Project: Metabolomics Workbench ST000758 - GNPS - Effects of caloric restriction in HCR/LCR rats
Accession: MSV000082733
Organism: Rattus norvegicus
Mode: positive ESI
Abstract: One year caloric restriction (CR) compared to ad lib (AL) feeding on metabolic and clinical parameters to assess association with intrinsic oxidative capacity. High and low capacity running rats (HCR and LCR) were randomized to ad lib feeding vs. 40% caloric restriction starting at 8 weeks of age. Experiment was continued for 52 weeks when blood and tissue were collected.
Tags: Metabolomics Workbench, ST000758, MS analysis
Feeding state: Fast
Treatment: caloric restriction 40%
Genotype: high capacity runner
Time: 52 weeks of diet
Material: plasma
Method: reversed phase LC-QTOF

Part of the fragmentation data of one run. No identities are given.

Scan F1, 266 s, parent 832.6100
184.073   24.5; 756.549   100.0; 774.558   75.4; 782.563   14.7; 800.573   21.2; 814.562   19.3

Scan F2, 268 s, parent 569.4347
147.115   1.7; 161.135   1.9; 165.064   2.1; 201.086   7.0; 369.349   13.2; 383.329   10.3; 384.331   4.6; 385.337   4.9; 552.400   3.4; 569.431   100.0

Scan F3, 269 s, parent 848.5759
184.073   18.3; 665.511   2.1; 789.499   2.5; 830.566   86.7; 848.576   100.0

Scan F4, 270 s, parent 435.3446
153.054   11.0; 157.049   5.0; 223.127   6.0; 295.192   5.7; 309.204   18.1; 319.221   7.1; 351.254   15.0; 379.278   9.7; 381.315   5.2; 435.348   100.0

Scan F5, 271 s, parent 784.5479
184.072   22.4; 367.337   2.2; 369.354   4.4; 383.328   5.3; 766.534   83.1; 784.547   100.0

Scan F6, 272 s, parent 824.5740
184.074   22.2; 806.566   100.0; 824.576   77.8

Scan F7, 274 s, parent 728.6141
113.133   3.1; 149.023   30.7; 167.034   10.2; 261.147   4.2; 279.158   11.9; 391.283   100.0

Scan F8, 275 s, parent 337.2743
59.068   42.9; 85.108   17.2; 172.945   49.0; 217.039   54.9; 319.243   99.8; 320.271   100.0; 337.278   68.4

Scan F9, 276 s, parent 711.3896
59.064   6.8; 344.344   1.2; 383.327   1.3; 653.324   9.9; 711.391   100.0

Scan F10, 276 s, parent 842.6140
184.073   36.6; 672.457   12.3; 742.494   3.0; 806.561   21.0; 824.575   100.0

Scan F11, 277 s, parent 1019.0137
343.348   3.7; 344.350   100.0; 681.681   90.4; 1019.014   16.9

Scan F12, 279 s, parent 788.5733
184.074   20.1; 451.376   14.1; 770.567   100.0; 788.574   77.8
